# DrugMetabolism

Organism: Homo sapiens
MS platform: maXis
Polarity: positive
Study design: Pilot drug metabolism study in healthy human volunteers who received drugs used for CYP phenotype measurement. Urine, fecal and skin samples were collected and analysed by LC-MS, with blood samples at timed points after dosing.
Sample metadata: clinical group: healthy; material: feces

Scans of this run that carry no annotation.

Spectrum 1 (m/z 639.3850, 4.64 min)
89.0558:3 133.0844:6 177.1131:3 221.1402:3 291.2331:2 628.3889:2 636.3715:2 636.9034:10 637.4062:8 639.3826:100

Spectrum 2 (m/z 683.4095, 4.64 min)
89.0577:2 133.0852:5 177.1107:3 291.2321:4 365.1359:4 366.1409:4 680.3990:3 680.9287:9 681.4302:10 683.4069:100

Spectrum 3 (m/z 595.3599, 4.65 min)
89.0569:2 121.0636:3 133.0839:6 144.0736:2 155.1003:2 177.1113:3 592.3421:3 592.8785:6 593.3774:4 595.3560:100

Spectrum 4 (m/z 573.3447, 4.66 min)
89.0563:3 133.0835:4 144.0768:2 155.1000:4 177.1111:3 291.2303:2 570.3328:3 570.8600:5 571.3629:3 573.3434:100

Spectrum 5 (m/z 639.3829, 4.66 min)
89.0564:4 133.0829:3 177.1121:3 221.1343:2 291.2323:2 628.3784:2 636.3739:3 636.9009:7 637.3980:5 639.3813:100

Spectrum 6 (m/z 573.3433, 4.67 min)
89.0568:3 133.0833:5 177.1124:3 243.1512:3 562.8591:2 570.3344:3 570.8645:5 571.0041:2 571.3628:5 573.3437:100

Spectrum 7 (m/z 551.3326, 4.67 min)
89.0576:3 121.0653:2 133.0841:4 177.1124:4 243.1561:3 540.3381:2 548.8284:2 548.8570:3 549.3502:3 551.3311:100

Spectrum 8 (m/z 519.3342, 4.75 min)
516.3232:3 517.3719:100 519.3340:56

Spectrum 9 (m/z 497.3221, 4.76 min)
89.0572:7 133.0835:7 166.0895:2 177.1145:7 265.1687:2 494.3083:2 494.8082:2 495.3243:2 495.3942:3 497.3205:100

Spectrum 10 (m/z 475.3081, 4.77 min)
89.0572:3 133.0848:3 177.1135:2 472.2998:3 473.3463:100 475.3076:83

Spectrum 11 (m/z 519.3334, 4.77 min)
89.0562:2 133.0840:3 517.3722:100 519.3348:78

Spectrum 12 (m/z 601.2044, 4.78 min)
133.0859:2 150.0629:1 233.0792:6 365.1476:2 381.0929:9 382.0977:3 479.1700:7 480.1652:2 563.8651:1 601.2035:100

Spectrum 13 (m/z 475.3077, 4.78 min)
89.0577:3 133.0838:5 177.1148:2 199.1250:2 221.1390:2 464.3161:2 472.3008:2 472.7995:2 473.3456:67 475.3063:100

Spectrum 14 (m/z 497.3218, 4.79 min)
85.0965:2 89.0575:4 99.1154:2 133.0861:4 166.0860:2 177.1135:3 486.3256:2 494.3055:3 494.8172:2 497.3192:100

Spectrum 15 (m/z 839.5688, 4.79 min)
835.6136:2 836.6251:1 839.5692:100

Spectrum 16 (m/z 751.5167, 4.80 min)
748.5618:1 751.5167:100

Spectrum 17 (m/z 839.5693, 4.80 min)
835.6099:1 836.6078:1 837.5517:1 839.5699:100

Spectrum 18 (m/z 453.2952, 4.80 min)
85.0966:2 89.0552:3 133.0837:4 155.0994:1 177.1119:3 188.1028:1 351.1980:1 450.2849:2 450.7835:3 453.2939:100

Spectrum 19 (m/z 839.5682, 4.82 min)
835.6185:2 836.6188:1 839.5687:100

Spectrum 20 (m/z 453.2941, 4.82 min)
80.0499:1 89.0575:4 124.0783:1 133.0851:4 155.0985:2 177.1116:4 362.7227:1 450.2884:2 450.7836:3 453.2946:100

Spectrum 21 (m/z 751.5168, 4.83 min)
747.5662:1 751.5167:100

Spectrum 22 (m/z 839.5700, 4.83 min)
133.0844:1 835.6094:2 836.6136:1 837.0439:1 837.5580:1 839.5674:100

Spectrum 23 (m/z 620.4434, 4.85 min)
274.9340:1 413.9731:2 477.9898:3 540.0073:7 558.0118:2 620.4424:100

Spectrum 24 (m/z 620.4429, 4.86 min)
475.9966:2 477.9889:2 540.0049:5 620.4428:100

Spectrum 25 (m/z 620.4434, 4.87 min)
475.9940:2 477.9913:2 540.0070:4 620.4431:100

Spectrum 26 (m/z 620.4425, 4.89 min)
393.9760:2 455.9920:2 475.9915:2 477.9890:2 540.0070:6 558.0165:2 620.4433:100

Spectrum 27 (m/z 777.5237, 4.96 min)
337.1056:2 355.2818:73 356.2896:21 389.1867:2 436.3545:3 445.2337:100 446.2343:13 447.2406:5 773.4251:2

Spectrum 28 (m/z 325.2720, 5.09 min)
83.0851:11 137.0592:7 137.0917:10 204.1103:7 266.2485:7 281.1863:5 291.1993:6 308.2667:11 325.2721:100

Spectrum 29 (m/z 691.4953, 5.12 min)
337.1057:15 365.1456:5 451.2654:8 505.3670:5 520.2838:5 575.5389:6 631.4164:8 689.4385:7 689.4867:8 691.4953:100

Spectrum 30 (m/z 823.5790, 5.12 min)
113.0883:7 126.0608:8 305.2119:8 318.2045:7 337.0906:7 508.9532:9 604.5322:7 704.6216:9 819.5674:7 823.5724:100

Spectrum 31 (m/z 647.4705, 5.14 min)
149.1327:3 168.9967:3 335.1888:3 337.1049:100 338.1116:6 351.2171:3 645.4087:6 645.4418:9 645.9247:3 647.4675:89

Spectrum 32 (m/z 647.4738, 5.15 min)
193.1182:3 337.1064:100 338.1082:6 365.1372:3 397.3817:3 564.3825:4 627.3867:3 645.3837:6 645.4509:4 647.4717:91

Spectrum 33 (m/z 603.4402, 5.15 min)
82.9380:3 277.2068:4 283.2411:3 331.3096:3 355.1917:4 426.3873:5 599.3906:3 601.3660:4 601.4140:9 603.4413:100

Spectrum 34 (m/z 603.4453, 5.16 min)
313.2944:2 338.1696:3 435.9911:3 487.3447:2 544.8881:4 558.0471:2 601.2461:4 601.3997:6 601.4492:4 603.4423:100

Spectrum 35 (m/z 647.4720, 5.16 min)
244.1628:3 337.1063:57 338.1143:4 470.3947:3 644.4415:2 644.6089:3 645.4079:3 645.4688:2 645.5798:2 647.4678:100

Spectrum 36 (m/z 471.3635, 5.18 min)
133.0867:5 143.0970:6 243.1714:5 275.1837:6 383.3353:6 425.3464:12 453.3366:27 454.3416:10 469.3575:11 471.3612:100

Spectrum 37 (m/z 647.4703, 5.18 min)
205.0986:3 234.1245:4 265.1646:3 337.1069:74 338.1033:9 578.9845:3 640.2629:5 644.0219:3 645.4363:8 647.4731:100

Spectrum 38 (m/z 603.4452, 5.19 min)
201.1274:3 259.1301:3 313.2026:2 424.3648:2 485.0613:3 572.4709:2 601.4041:5 601.4447:4 601.5056:2 603.4444:100

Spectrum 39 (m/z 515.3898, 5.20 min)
83.0887:2 99.0805:2 105.0365:3 161.1397:2 237.0519:2 497.4023:2 513.3127:3 513.3448:3 513.3831:4 515.3920:100

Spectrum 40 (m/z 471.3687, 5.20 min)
228.1579:2 243.1150:2 245.1481:2 281.1311:2 411.1743:2 423.3244:2 437.3580:2 453.3377:3 469.3346:3 471.3670:100

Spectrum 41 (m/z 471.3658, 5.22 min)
109.0553:2 188.1121:2 221.1604:2 329.1695:2 441.3533:2 444.2467:2 468.3284:2 469.3293:4 469.3884:3 471.3661:100

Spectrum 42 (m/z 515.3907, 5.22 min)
144.0883:2 216.0053:3 235.0624:2 249.1868:2 324.2153:2 374.2040:3 417.2982:2 512.8652:3 513.3619:4 515.3903:100

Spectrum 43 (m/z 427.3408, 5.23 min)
127.0709:3 133.0868:4 140.0279:3 151.0931:7 241.1781:3 253.2014:3 316.2348:3 331.3641:3 381.3143:5 427.3422:100

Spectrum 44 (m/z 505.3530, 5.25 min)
151.1069:6 337.1595:5 367.1866:5 371.0408:5 427.2342:6 467.3126:5 502.3721:8 503.2628:8 503.3316:8 505.3485:100

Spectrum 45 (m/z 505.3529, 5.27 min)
80.9397:7 119.0765:9 231.0716:8 308.2721:7 316.7655:9 460.2367:7 502.3686:10 503.2360:7 503.3315:11 505.3512:100

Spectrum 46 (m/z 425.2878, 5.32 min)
104.0198:6 151.1487:5 180.9904:18 182.0738:6 284.1114:5 409.3492:7 410.3867:5 421.1060:4 423.2363:5 425.2903:100

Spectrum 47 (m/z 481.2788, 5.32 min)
221.1132:11 321.1241:7 365.2729:10 425.3348:7 443.3401:9 443.3896:10 461.3586:11 479.3096:9 479.3545:19 481.2770:100

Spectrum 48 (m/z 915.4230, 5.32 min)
226.1064:2 315.0982:3 492.1906:2 545.2457:2 601.1748:4 601.3107:100 602.3138:35 603.3156:13 604.3115:2 853.9130:2

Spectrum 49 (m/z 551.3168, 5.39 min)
97.0989:4 191.0770:4 348.1961:3 363.2501:5 449.2474:7 451.2650:5 549.3157:5 549.3615:5 549.4686:4 551.3192:100

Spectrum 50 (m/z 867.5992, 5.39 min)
337.1084:12 522.6970:7 551.3207:44 552.3183:18 702.5150:9 807.5488:7 863.5500:8 863.6099:7 865.5497:8 867.5964:100

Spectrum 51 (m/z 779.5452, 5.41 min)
337.1058:9 355.0685:4 405.2718:4 540.3770:4 562.3698:3 775.4678:5 775.5240:4 775.5861:7 776.5612:6 779.5467:100

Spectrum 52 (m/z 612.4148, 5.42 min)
97.1021:8 299.2021:8 330.1834:9 337.1093:15 365.1405:8 535.3107:8 609.4501:15 610.3333:8 610.3998:9 612.4167:100

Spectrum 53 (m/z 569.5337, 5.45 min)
269.0134:8 273.2622:7 489.3562:7 499.2418:8 551.5156:16 566.3125:10 566.5889:7 567.3397:10 567.3545:9 569.5323:100

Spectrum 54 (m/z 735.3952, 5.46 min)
175.9613:3 221.1472:4 337.1069:3 615.4326:4 697.3649:5 731.4943:3 731.5330:4 732.5247:5 733.4403:3 735.3936:100

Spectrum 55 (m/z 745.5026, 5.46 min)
141.1406:6 269.1312:6 295.1596:6 303.1407:6 310.2833:6 365.1442:7 743.3898:6 743.4318:15 743.5316:9 745.5078:100

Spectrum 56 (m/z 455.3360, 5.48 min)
121.1016:14 149.0570:17 195.1223:9 205.1584:10 261.1079:8 291.1187:9 337.1110:14 437.3525:11 453.3396:15 455.3307:100

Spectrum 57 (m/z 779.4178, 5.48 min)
99.0792:6 337.1074:13 463.3193:8 596.5312:8 757.5696:6 775.5509:7 775.5841:9 776.5415:7 777.5436:10 779.4157:100

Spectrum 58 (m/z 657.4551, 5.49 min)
117.0856:2 149.0589:3 337.1100:6 340.1082:2 356.2586:2 387.1324:3 437.7791:3 488.3805:3 655.4338:5 657.4526:100

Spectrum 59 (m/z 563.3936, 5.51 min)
165.0907:24 207.1000:32 207.1357:100 251.1289:23 267.1559:47 298.1405:33 560.4100:30 561.3806:18 561.4203:18 563.3942:36

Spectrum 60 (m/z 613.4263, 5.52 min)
84.0847:8 193.1538:7 205.0714:8 206.1965:8 207.0381:8 269.1385:7 316.1291:8 593.4243:7 611.3856:11 613.4292:100

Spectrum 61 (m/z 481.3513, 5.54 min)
127.0777:4 173.1170:4 199.1533:5 278.9856:5 401.2029:4 427.3552:4 459.0279:4 464.3783:7 478.3706:6 481.3507:100

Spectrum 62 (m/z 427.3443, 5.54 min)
105.0290:7 111.0468:8 147.1164:11 191.1573:7 235.1476:8 324.3412:8 365.1581:7 411.3488:7 425.3389:11 427.3442:100

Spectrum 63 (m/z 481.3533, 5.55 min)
179.0981:7 181.1596:8 257.1565:8 333.2205:10 339.1460:7 443.3126:7 443.3627:8 465.3740:10 479.3405:8 481.3528:100

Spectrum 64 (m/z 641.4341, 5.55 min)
151.0799:12 175.1341:12 205.0868:10 326.2103:11 337.0758:13 391.3063:16 437.3430:10 456.3102:10 638.5074:12 641.4393:100

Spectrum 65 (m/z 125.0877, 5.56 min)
92.9444:39 101.9375:50 108.0407:50 115.9612:100 116.9654:48 117.9572:55

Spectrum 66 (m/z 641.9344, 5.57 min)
87.0394:16 205.0899:13 215.1799:14 337.1067:31 373.3218:13 639.0092:16 639.3698:22 639.4429:16 640.4343:18 641.9423:100

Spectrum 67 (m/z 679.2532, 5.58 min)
253.1044:5 337.1035:70 338.1115:7 365.1374:100 366.1431:33 367.1398:5 533.3259:5 544.0015:5 676.4542:6 677.4601:6

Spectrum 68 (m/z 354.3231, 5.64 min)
77.0025:16 85.0477:12 111.0623:14 113.0738:13 117.0698:33 147.0860:12 313.2911:44 314.2928:13 331.3054:100 332.3056:18

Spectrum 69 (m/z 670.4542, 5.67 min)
619.3911:7 647.8621:8 656.6854:8 667.4699:16 667.7880:33 668.4432:11 668.5042:9 668.6271:9 668.7928:8 670.4586:100

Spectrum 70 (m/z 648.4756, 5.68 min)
87.0439:2 99.0791:8 115.0742:4 157.1244:3 175.1340:14 204.1550:3 233.1752:5 337.1060:100 338.1112:17 645.4829:3

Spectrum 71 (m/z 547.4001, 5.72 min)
207.0995:100 221.1168:45 233.9504:36 240.1970:30 282.1537:47 337.1077:43 337.2339:46 399.2620:28 411.3681:51 494.0127:33

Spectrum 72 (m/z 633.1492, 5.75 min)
224.0634:4 287.0064:4 355.0693:5 356.0760:4 357.0697:9 371.1128:4 373.1039:13 374.0958:6 631.4391:5 633.1504:100

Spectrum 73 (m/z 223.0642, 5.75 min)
137.9575:33 141.9346:84 153.9557:38 156.9859:53 157.9913:42 182.9527:40 200.9680:100 208.0200:40 223.0665:64

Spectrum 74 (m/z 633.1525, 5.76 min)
223.0659:5 224.0645:5 333.1995:4 355.0688:4 357.0635:5 371.0831:6 373.1006:7 630.4586:5 631.4447:7 633.1516:100

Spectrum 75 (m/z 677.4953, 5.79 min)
108.0820:11 117.0861:15 166.1257:8 175.1307:9 204.1481:8 291.2157:8 337.1056:52 338.1114:9 365.1365:100 366.1390:21

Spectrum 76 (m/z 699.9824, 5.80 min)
279.1352:10 305.2510:10 331.2295:13 337.1071:12 348.3020:10 359.2722:11 575.2507:11 697.5101:17 698.4653:18 699.9733:100

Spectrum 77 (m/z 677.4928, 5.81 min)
108.0798:8 115.0740:9 117.0897:11 157.1204:14 175.1348:25 233.1725:9 337.1063:50 338.1141:7 365.1368:100 366.1406:24

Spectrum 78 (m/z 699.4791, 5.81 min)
177.0299:4 186.1269:6 187.7813:6 273.1849:5 337.1037:6 552.2206:4 561.3892:4 634.1676:5 697.0462:4 699.4757:100

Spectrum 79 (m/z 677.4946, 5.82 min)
99.0770:10 117.0887:21 137.1054:7 175.1322:17 204.1578:8 337.1057:67 338.1131:14 365.1395:100 366.1408:20 367.1436:7

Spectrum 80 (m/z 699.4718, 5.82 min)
175.1135:7 244.1643:9 309.2766:9 337.1044:17 401.2447:7 537.3795:7 642.3925:9 684.1229:7 697.5043:8 699.4705:100

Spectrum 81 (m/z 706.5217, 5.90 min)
117.0898:12 143.1042:11 175.1360:16 195.1556:12 204.1549:16 233.1723:13 337.1038:48 365.1348:100 587.4333:11 605.3205:11

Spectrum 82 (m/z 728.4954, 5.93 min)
187.0635:7 215.1558:7 318.2187:7 337.1103:37 338.1178:10 456.3105:6 686.5247:7 725.3878:7 725.5152:9 728.4979:100

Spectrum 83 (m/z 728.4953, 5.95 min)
99.0774:8 267.8331:8 302.2161:9 337.1053:21 392.3207:8 505.3529:10 685.4429:12 699.2197:11 726.9527:9 728.4931:100

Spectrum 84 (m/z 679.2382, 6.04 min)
158.1242:4 182.1645:4 337.1034:54 338.0796:4 338.1082:13 365.1355:100 366.1403:30 366.1755:4 383.0832:4 677.4630:8

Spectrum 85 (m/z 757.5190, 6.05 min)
175.1411:8 215.1405:6 231.1488:6 233.1686:6 267.1722:10 365.1389:7 663.5759:6 708.6666:6 755.4376:7 757.5197:100

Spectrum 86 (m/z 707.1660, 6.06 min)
223.0681:7 299.0775:9 355.0699:8 360.0273:6 365.1407:26 366.1298:7 373.1016:15 430.0930:5 447.1234:8 707.1679:100

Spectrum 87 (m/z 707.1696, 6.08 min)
223.0625:5 299.0569:5 355.0686:10 358.0695:7 365.1384:36 371.1062:9 372.1009:12 373.1040:10 431.0959:5 707.1682:100

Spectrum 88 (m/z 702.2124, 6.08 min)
223.0641:33 225.0435:24 285.0121:24 297.0861:25 299.0639:48 355.0740:71 356.0687:42 371.1010:100 372.1034:50 445.1194:40

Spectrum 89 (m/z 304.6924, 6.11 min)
139.9893:100 171.9749:99 173.9691:61 187.1090:83 252.9056:44 293.1923:51 293.6814:37 294.1805:56 294.2157:31 303.1443:32

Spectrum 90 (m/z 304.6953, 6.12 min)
109.1008:58 139.9871:67 171.0778:42 189.1278:45 197.0959:45 205.1246:42 273.1823:68 293.1818:64 293.6821:100 303.1456:52

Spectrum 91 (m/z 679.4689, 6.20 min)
175.1343:7 337.1044:40 338.1112:11 365.1385:100 366.1440:14 367.1437:7 408.7639:5 496.3353:6 677.4352:5 677.4896:4

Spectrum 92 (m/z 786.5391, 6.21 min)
118.0948:8 273.1844:6 333.1287:7 337.1085:10 365.1467:7 621.3992:9 783.6157:6 784.2139:9 784.5543:8 786.5395:100

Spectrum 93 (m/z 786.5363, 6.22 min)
281.1848:5 349.0770:4 365.1390:6 417.0489:4 486.3438:4 518.3928:5 563.3779:8 782.1533:4 784.5621:7 786.5386:100

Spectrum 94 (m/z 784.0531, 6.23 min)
117.0896:38 185.1162:46 244.1684:64 337.0918:38 365.1372:100 460.9339:41 640.5195:73 703.0112:44 781.1724:40 782.5178:45

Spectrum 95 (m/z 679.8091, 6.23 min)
186.1211:6 247.8342:4 261.1277:4 286.8577:4 337.1060:34 338.1060:13 365.1359:100 366.1401:31 409.2706:7 467.3146:5

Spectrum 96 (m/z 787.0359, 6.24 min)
175.1366:14 337.1057:16 365.1324:10 783.5226:10 783.8810:9 784.0794:9 784.5765:17 785.0699:7 785.5107:16 787.0363:100

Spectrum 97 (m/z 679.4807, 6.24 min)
115.0704:6 248.1687:6 337.1028:54 338.1060:15 365.1378:100 366.1362:19 437.2730:6 438.2825:5 467.3162:5 677.4602:5

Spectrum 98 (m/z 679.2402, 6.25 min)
186.1231:6 197.1156:5 247.8248:5 337.1076:46 338.1104:11 365.1364:100 366.1393:23 367.1525:6 468.3171:6 496.3084:5

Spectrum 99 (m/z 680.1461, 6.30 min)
175.1344:4 331.2350:5 337.1030:56 338.1103:17 365.1377:100 365.2088:5 366.1366:20 389.2464:4 438.7942:6 467.3161:4

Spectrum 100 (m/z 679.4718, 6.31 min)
233.1756:11 286.8636:5 337.1069:47 338.1071:9 365.1364:100 366.1426:25 371.2453:7 438.2875:9 467.3007:5 525.8519:5
